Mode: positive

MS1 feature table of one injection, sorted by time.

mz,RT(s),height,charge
485.141,213,5.2e1,-
1887.894,213,5.2e1,-
848.134,213,5.1e1,-
1421.308,213,4.8e1,-
701.095,213,4.1e1,-
974.161,213,3.8e1,-
715.084,213,1.4e2,1
737.044,213,1.0e2,1
609.152,213,9.4e1,-
705.102,213,8.6e1,-
676.314,213,7.7e1,-
463.086,213,7.1e1,-
1243.294,213,5.0e1,-
971.642,213,4.7e1,2
639.123,213,4.6e1,2
389.215,214,1.3e2,-
739.044,214,1.2e2,1
664.076,214,1.1e2,1
427.158,214,8.8e1,-
601.071,214,6.4e1,-
130.158,214,5.9e1,-
582.053,214,5.4e1,-
595.166,214,5.3e1,-
433.117,214,5.0e1,-
209.153,214,9.9e1,-
130.967,214,3.7e1,-
154.968,215,7.9e1,-
130.161,215,4.6e1,-
867.216,215,1.7e2,1
140.996,216,9.1e1,-
142.988,216,4.5e1,-
609.130,216,4.8e1,-
140.994,217,9.3e1,-
178.990,217,4.2e1,-
635.070,217,1.7e2,1
674.086,217,1.1e2,1
593.135,217,1.1e2,-
595.144,217,1.0e2,-
409.088,217,8.9e1,-
561.137,217,8.5e1,-
247.061,217,8.4e1,-
1213.216,217,7.6e1,-
559.123,217,7.1e1,-
687.049,217,7.0e1,-
594.147,217,6.1e1,-
701.034,217,5.8e1,-
676.095,217,5.6e1,-
1158.307,217,4.0e1,-
673.092,218,1.7e2,-
289.070,218,1.4e2,-
593.128,218,1.0e2,-
291.087,218,8.7e1,-
318.032,218,8.0e1,-
566.038,218,7.2e1,-
704.034,218,6.7e1,-
128.953,218,5.6e1,-
147.938,218,5.3e1,-
202.123,218,5.3e1,-
601.125,218,4.5e1,-
141.961,218,9.8e1,-
353.133,219,9.5e1,-
192.066,219,5.4e1,-
1155.285,219,6.6e1,1
376.102,220,1.5e2,-
392.074,220,1.0e2,-
653.087,220,1.5e2,-
847.128,220,9.2e1,1
652.093,220,9.1e1,-
841.151,220,5.8e1,-
854.150,220,4.1e1,-
832.618,220,3.9e1,-
1481.454,221,1.9e2,-
747.233,221,1.5e2,1
741.875,221,1.4e2,-
768.180,221,1.4e2,2
1226.254,221,1.2e2,1
440.149,221,1.2e2,-
129.054,221,7.7e1,-
832.129,221,7.2e1,-
1166.248,221,7.2e1,-
1530.371,221,7.2e1,-
1536.871,221,7.1e1,-
835.150,221,7.1e1,-
877.178,221,6.8e1,-
866.117,221,6.1e1,-
1167.742,221,5.7e1,2
422.134,221,5.7e1,-
1539.864,221,5.1e1,-
705.039,221,5.0e1,-
813.166,221,3.9e1,-
701.047,221,3.8e1,-
532.057,221,1.6e2,1
649.087,221,1.2e2,-
918.134,221,9.9e1,1
831.136,221,9.1e1,-
1167.252,221,8.8e1,1
1233.236,221,7.7e1,-
867.112,221,7.3e1,1
571.085,221,5.8e1,-
863.107,221,5.7e1,-
449.107,221,5.6e1,-
707.050,221,4.7e1,-
419.582,221,4.7e1,-
871.116,221,4.4e1,-
705.053,221,4.1e1,-
870.116,221,4.0e1,-
309.118,221,3.8e1,-
655.080,221,3.7e1,-
505.030,221,3.7e1,-
648.080,222,1.3e2,-
833.114,222,7.9e1,2
1203.245,222,4.1e1,2
797.636,222,3.9e1,-
654.090,222,5.5e1,-
142.993,223,4.2e1,-
815.135,223,4.6e1,-
481.989,224,1.8e2,1
293.116,224,6.5e1,-
130.968,225,4.5e1,-
114.962,225,4.5e1,-
225.074,226,1.9e2,-
409.108,226,1.4e2,-
176.969,226,1.1e2,-
177.055,226,6.5e1,-
440.039,226,6.5e1,-
182.964,226,5.7e1,-
236.987,226,5.7e1,-
667.113,226,5.7e1,-
224.068,226,5.3e1,-
141.960,226,1.0e2,-
386.123,226,1.0e2,-
140.993,226,1.0e2,-
491.047,226,6.4e1,-
481.016,226,3.8e1,-
505.183,227,1.4e2,1
662.325,227,4.0e1,-
186.957,227,6.8e1,-
317.052,228,4.2e1,-
456.151,228,1.4e2,-
600.298,228,1.2e2,1
114.960,228,4.6e1,-
600.293,229,1.5e2,1
546.054,229,1.3e2,-
138.979,229,1.0e2,-
328.028,229,9.5e1,-
360.149,229,6.3e1,-
587.085,229,5.4e1,-
202.125,229,5.0e1,-
233.084,229,8.4e1,-
182.963,229,5.5e1,-
304.006,229,4.2e1,-
149.932,230,4.7e1,-
178.992,230,3.9e1,-
186.969,230,1.3e2,-
757.215,230,5.3e1,-
128.951,230,4.7e1,-
160.076,231,1.2e2,-
237.070,231,9.5e1,-
193.125,231,7.6e1,-
147.934,231,6.6e1,-
297.082,231,4.3e1,-
399.122,232,1.7e2,-
386.019,232,1.6e2,-
347.005,232,1.4e2,-
124.051,232,1.3e2,-
391.016,232,1.3e2,-
139.988,232,1.3e2,-
655.095,232,9.8e1,-
929.166,232,9.7e1,-
639.085,232,9.2e1,-
652.085,232,7.7e1,-
582.164,232,7.3e1,-
335.917,232,6.6e1,-
657.093,232,6.1e1,-
651.074,232,5.7e1,-
687.084,232,5.5e1,-
707.041,232,5.2e1,-
389.026,233,1.8e2,-
291.496,233,1.5e2,-
925.150,233,1.1e2,-
423.064,233,7.4e1,-
141.984,233,6.7e1,-
926.165,233,5.5e1,-
921.153,233,5.2e1,-
307.084,233,5.1e1,-
349.003,233,5.1e1,-
561.130,233,4.5e1,-
690.046,233,4.2e1,-
443.047,233,1.3e2,-
733.132,233,1.2e2,-
139.990,233,1.2e2,-
489.053,233,1.1e2,-
151.038,233,6.1e1,-
453.140,233,5.6e1,-
690.323,233,3.8e1,-
441.047,233,3.8e1,-
425.081,234,1.9e2,-
225.075,234,9.9e1,-
630.305,234,9.0e1,-
667.088,234,1.6e2,1
207.065,234,1.5e2,-
404.155,234,1.1e2,-
209.152,234,1.0e2,-
538.189,234,7.4e1,-
795.109,235,9.3e1,-
1115.191,235,8.3e1,-
957.159,235,7.8e1,-
797.112,235,5.4e1,-
703.071,235,5.1e1,-
633.139,235,1.5e2,-
664.073,235,1.1e2,-
303.049,235,9.4e1,-
665.084,235,9.1e1,-
609.143,235,5.4e1,-
767.142,236,1.3e2,2
923.135,236,1.2e2,1
969.140,236,9.7e1,1
883.208,236,9.3e1,1
921.134,236,7.4e1,-
768.639,236,5.1e1,-
271.059,236,4.1e1,-
977.107,236,4.1e1,-
961.152,236,3.6e1,-
462.061,236,1.6e2,2
881.198,236,1.2e2,1
895.170,236,9.2e1,2
849.205,236,8.2e1,-
385.028,236,8.2e1,-
896.666,236,6.5e1,-
900.201,236,5.6e1,-
147.933,236,5.3e1,-
894.160,236,4.8e1,-
995.108,236,4.3e1,-
577.139,237,1.6e2,1
720.339,237,1.4e2,1
637.067,237,9.6e1,-
463.059,237,7.4e1,2
992.114,237,3.8e1,-
863.185,237,3.8e1,-
354.115,237,1.6e2,-
125.964,237,6.2e1,-
142.990,239,4.8e1,-
178.991,240,4.3e1,-
186.970,240,1.1e2,-
147.936,240,5.9e1,-
125.965,241,5.7e1,-
114.957,241,5.0e1,-
649.133,242,1.6e2,1
130.966,242,4.8e1,-
202.128,242,4.7e1,-
741.211,242,4.6e1,-
606.094,242,1.8e2,2
680.068,242,1.5e2,-
681.071,242,1.5e2,-
383.027,242,1.3e2,-
686.078,242,8.3e1,-
1153.264,242,8.0e1,1
665.115,242,7.6e1,-
518.013,242,6.7e1,-
1169.271,242,6.4e1,-
530.071,242,6.3e1,-
687.076,242,6.2e1,-
416.188,242,4.6e1,-
1171.282,242,4.3e1,-
379.035,242,3.9e1,-
757.219,243,1.6e2,1
605.095,243,4.3e1,-
140.954,244,7.8e1,-
433.118,244,5.4e1,-
202.126,244,3.8e1,-
147.934,244,6.6e1,-
711.217,244,4.5e1,-
251.091,245,7.7e1,-
177.053,245,6.6e1,-
114.961,246,5.6e1,-
156.987,246,5.3e1,-
337.080,246,4.5e1,-
749.126,246,4.3e1,2
169.041,246,3.9e1,-
207.064,246,1.4e2,-
1443.348,246,1.2e2,1
868.220,246,1.2e2,-
579.150,246,1.2e2,1
751.630,246,3.9e1,-
750.124,247,1.0e2,2
186.980,247,7.8e1,-
787.224,247,4.5e1,-
140.991,248,1.1e2,-
182.964,248,5.9e1,-
480.159,248,5.4e1,-
105.037,249,9.9e1,-
186.968,249,1.0e2,-
611.154,249,7.6e1,-
139.990,250,7.2e1,-
130.966,250,3.9e1,-
579.157,251,6.5e1,-
1156.274,251,9.3e1,1
652.085,251,6.9e1,-
687.066,251,5.6e1,-
866.197,251,4.4e1,-
435.116,252,1.7e2,-
622.119,252,1.3e2,2
1251.257,252,8.4e1,1
236.284,252,8.0e1,-
505.027,252,7.4e1,-
550.084,252,6.1e1,-
1246.729,252,5.7e1,-
501.045,252,4.5e1,-
1315.213,252,4.4e1,-
1212.312,252,1.3e2,-
598.896,252,1.2e2,-
1056.180,252,1.1e2,1
1189.332,252,8.2e1,-
1055.204,252,7.8e1,-
1238.240,252,6.9e1,-
993.107,252,6.7e1,-
1836.414,252,6.0e1,1
1844.411,252,6.0e1,-
145.051,252,5.5e1,-
503.037,252,4.7e1,-
1245.746,252,4.0e1,-
1227.291,252,3.9e1,-
736.092,252,3.8e1,-
705.041,252,3.7e1,-
491.031,253,1.2e2,1
597.576,253,1.2e2,-
644.089,253,1.2e2,1
596.567,253,8.1e1,-
976.199,253,6.4e1,-
701.083,253,6.3e1,-
1081.191,253,5.2e1,-
145.048,253,4.5e1,-
731.112,253,4.5e1,-
720.056,253,4.2e1,-
1087.191,253,4.2e1,-
1371.133,253,4.1e1,-
127.039,253,4.0e1,-
528.062,253,3.7e1,-
633.125,253,1.8e2,1
651.089,253,1.6e2,1
698.097,253,1.5e2,-
530.058,253,9.2e1,-
379.050,253,8.0e1,-
700.088,253,7.7e1,-
381.050,253,5.8e1,-
384.003,253,5.0e1,-
571.086,253,3.6e1,-
691.102,254,5.8e1,-
1080.183,254,4.7e1,-
722.048,254,4.5e1,-
1041.348,254,4.4e1,-
685.086,254,3.9e1,-
544.057,255,1.2e2,-
733.139,255,1.1e2,-
303.049,255,1.1e2,-
690.088,255,1.1e2,-
693.112,255,9.7e1,-
710.124,255,9.5e1,-
660.098,255,8.5e1,-
735.131,255,6.8e1,-
662.095,255,5.2e1,-
696.102,255,4.1e1,-
548.047,255,1.4e2,-
251.091,256,9.8e1,-
1279.262,256,7.0e1,-
186.981,256,5.4e1,-
297.087,256,4.4e1,-
948.163,256,4.1e1,1
638.125,256,1.7e2,-
1129.201,256,1.5e2,1
678.087,256,1.4e2,-
639.125,256,1.2e2,2
681.101,256,9.6e1,-
1273.283,256,8.3e1,-
1272.311,256,6.8e1,-
562.059,256,5.4e1,-
177.055,256,4.9e1,-
517.038,256,3.6e1,-
654.633,257,1.1e2,-
560.063,257,8.0e1,-
717.062,257,5.4e1,-
519.046,257,1.6e2,-
141.959,257,9.4e1,-
317.064,257,7.9e1,-
527.165,258,4.2e1,-
147.933,258,4.4e1,-
1291.266,259,1.1e2,-
379.034,259,5.5e1,-
646.118,259,4.9e1,-
142.990,259,3.8e1,-
1116.214,259,3.6e1,-
649.119,259,1.7e2,-
953.134,259,1.5e2,-
1280.249,259,1.4e2,1
1261.242,259,1.1e2,1
955.130,259,7.6e1,-
1293.254,259,6.4e1,-
1294.241,259,4.7e1,-
739.038,259,4.5e1,-
665.079,260,1.9e2,1
